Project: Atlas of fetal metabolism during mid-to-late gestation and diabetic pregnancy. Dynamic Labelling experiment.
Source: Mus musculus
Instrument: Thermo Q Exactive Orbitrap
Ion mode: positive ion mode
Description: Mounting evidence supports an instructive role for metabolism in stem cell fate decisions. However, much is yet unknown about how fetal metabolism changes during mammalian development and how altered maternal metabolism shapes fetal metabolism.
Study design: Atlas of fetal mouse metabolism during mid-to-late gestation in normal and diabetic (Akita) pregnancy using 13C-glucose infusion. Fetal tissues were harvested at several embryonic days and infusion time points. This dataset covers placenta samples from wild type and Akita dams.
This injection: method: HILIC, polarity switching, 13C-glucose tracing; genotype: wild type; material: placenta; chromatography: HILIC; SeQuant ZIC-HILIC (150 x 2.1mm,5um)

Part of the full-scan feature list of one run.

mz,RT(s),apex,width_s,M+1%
157.097,587,8.7e3,223,-
290.268,587,8.5e3,692,-
139.123,587,7.9e3,219,-
247.093,587,7.7e3,34,-
230.095,587,7.0e3,20,-
228.123,587,6.8e3,54,-
256.262,587,6.6e3,151,-
226.107,587,6.5e3,114,-
484.115,591,8.4e4,17,18
755.088,591,6.9e4,20,32
679.102,591,6.3e4,13,23
159.112,591,5.9e4,23,-
70.570,591,4.8e4,13,-
277.102,591,4.8e4,17,-
313.063,591,4.7e4,17,-
651.113,591,4.4e4,13,-
892.287,591,3.8e4,34,-
259.092,591,3.2e4,17,-
338.340,591,2.8e4,229,-
484.275,591,2.8e4,13,-
298.569,591,2.7e4,17,-
777.068,591,2.2e4,20,-
154.086,591,2.0e4,24,-
669.076,591,1.9e4,17,-
277.198,591,1.8e4,686,-
355.073,591,1.5e4,13,-
142.122,591,1.5e4,57,-
270.058,591,1.4e4,13,-
701.084,591,1.4e4,17,-
112.108,591,1.4e4,61,-
671.073,591,1.2e4,13,-
212.075,591,1.2e4,24,-
212.127,591,1.1e4,27,-
799.052,591,1.1e4,20,-
153.102,591,9.0e3,24,-
147.080,591,7.7e3,131,-
314.178,591,7.6e3,27,-
258.278,591,7.2e3,148,-
212.070,591,6.9e3,30,-
198.112,591,6.4e3,155,-
420.317,591,6.3e3,885,-
215.163,591,6.0e3,91,-
153.065,591,5.6e3,30,-
369.022,591,4.6e3,27,-
846.305,594,7.3e4,23,28
851.261,594,5.8e4,23,34
829.279,594,5.3e4,20,30
400.144,594,4.0e4,20,-
262.050,594,3.7e4,24,-
278.572,594,3.5e4,17,-
142.086,594,3.4e4,30,-
134.044,594,3.3e4,23,-
190.107,594,2.5e4,216,-
562.196,594,2.2e4,13,-
228.195,594,1.8e4,612,-
811.267,594,1.2e4,17,-
664.134,594,9.9e3,13,-
112.076,594,9.6e3,17,-
642.152,594,8.9e3,17,-
234.184,594,8.0e3,122,-
524.151,594,7.6e3,13,-
108.081,594,7.3e3,258,-
433.329,594,7.1e3,172,-
234.133,594,6.7e3,74,-
206.089,594,6.1e3,57,-
166.107,594,5.9e3,171,-
209.059,594,5.7e3,27,-
536.163,594,5.7e3,822,-
220.181,594,5.5e3,186,-
242.157,594,4.7e3,84,-
263.086,597,6.6e4,13,-
245.076,597,5.2e4,13,-
262.887,597,5.0e4,10,-
355.018,597,4.3e4,17,-
284.869,597,3.5e4,10,-
354.025,597,1.8e4,20,-
183.965,597,1.4e4,20,-
578.118,597,1.2e4,13,-
180.894,597,1.0e4,30,-
283.174,597,5.7e3,95,-
114.128,597,4.5e3,142,-
204.912,601,3.3e4,17,-
130.086,601,3.1e4,30,-
249.071,601,1.8e4,17,-
285.068,601,1.2e4,17,-
271.052,601,1.2e4,17,-
377.000,601,9.3e3,13,-
270.884,601,9.1e3,27,-
121.966,601,8.2e3,244,-
227.115,604,2.9e4,20,-
130.122,604,8.6e3,37,-
193.094,607,7.6e4,71,-
164.930,607,6.9e4,34,-
142.948,607,4.3e4,38,-
186.911,607,3.5e4,34,-
274.909,607,2.2e4,31,-
226.904,607,2.0e4,27,-
220.924,607,1.3e4,41,-
112.108,607,1.3e4,38,-
242.906,607,1.2e4,27,-
